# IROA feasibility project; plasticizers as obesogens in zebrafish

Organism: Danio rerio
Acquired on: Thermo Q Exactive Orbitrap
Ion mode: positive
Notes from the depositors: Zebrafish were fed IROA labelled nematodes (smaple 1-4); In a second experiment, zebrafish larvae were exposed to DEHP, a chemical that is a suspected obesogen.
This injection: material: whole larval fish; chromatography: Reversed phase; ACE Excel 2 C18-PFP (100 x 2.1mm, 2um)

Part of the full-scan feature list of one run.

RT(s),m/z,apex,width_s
35,127.002,1.7e5,2
35,108.536,1.7e5,2
35,147.989,1.4e5,2
35,147.516,1.4e5,1
35,105.963,1.2e5,2
35,133.983,1.2e5,2
35,124.500,9.8e4,2
35,80.034,8.9e4,2
35,281.943,8.0e4,1
35,93.015,7.7e4,2
35,140.002,7.6e4,2
35,190.002,7.5e4,3
35,182.902,7.1e4,2
35,92.040,6.8e4,2
35,104.030,6.6e4,1
35,84.034,6.2e4,2
35,122.476,5.8e4,1
35,265.929,5.0e4,1
35,133.976,5.0e4,2
35,240.952,4.9e4,1
35,71.529,4.5e4,2
35,140.486,4.4e4,2
36,118.984,3.1e5,3
36,102.535,2.1e5,3
36,88.521,1.5e5,3
36,126.998,1.2e5,3
36,84.535,1.1e5,2
36,141.978,9.0e4,27
36,151.994,8.2e4,2
36,86.026,7.6e4,2
36,130.492,6.3e4,1
36,154.941,6.1e4,3
36,192.940,5.6e4,2
36,271.915,5.4e4,3
36,283.939,5.4e4,1
36,114.022,5.1e4,2
36,196.026,4.3e4,1
36,91.524,3.0e5,3
36,100.029,2.3e5,3
36,92.024,8.9e4,1
36,117.990,8.3e4,3
36,138.986,7.4e4,28
36,96.526,6.5e4,4
36,136.931,5.6e4,4
36,258.978,5.4e4,1
36,95.031,5.4e4,2
36,166.618,4.6e4,1
36,123.483,4.5e4,2
36,102.532,4.3e4,2
36,143.003,4.1e4,3
36,101.527,2.7e5,3
36,198.928,8.3e4,3
36,139.497,5.7e4,2
36,119.001,1.1e5,4
36,107.476,4.3e4,2
36,102.518,6.0e4,4
37,109.979,1.4e5,1
37,195.968,1.0e5,28
37,215.087,5.8e4,2
37,70.065,5.6e4,2
37,163.107,5.1e4,2
37,124.015,4.5e4,2
37,102.571,4.4e4,2
38,129.102,3.1e5,2
38,84.081,2.8e5,2
38,201.992,2.5e5,2
38,148.110,2.2e5,2
38,117.576,1.1e5,2
38,173.997,9.5e4,2
38,234.144,4.2e4,2
38,163.084,4.2e4,1
38,231.065,1.8e5,2
38,253.047,9.3e4,2
38,124.037,5.1e4,3
38,204.956,4.6e4,2
38,152.947,3.4e5,2
38,327.051,2.3e5,1
38,288.921,1.7e5,2
38,395.037,6.7e4,1
38,356.908,6.0e4,2
38,321.035,5.3e4,1
38,80.948,4.7e4,2
38,220.934,2.5e5,2
38,177.061,2.2e5,1
38,171.053,1.4e5,2
38,170.957,1.0e5,2
38,430.913,8.5e4,1
38,157.045,6.2e4,3
38,245.048,5.6e4,1
38,313.036,4.6e4,1
38,216.922,4.3e4,2
38,261.021,4.1e4,1
39,343.024,3.0e5,2
39,275.037,2.4e5,1
39,223.024,2.3e5,2
39,446.885,2.3e5,1
39,294.938,2.0e5,1
39,304.896,1.7e5,2
39,358.999,1.6e5,2
39,362.925,1.5e5,1
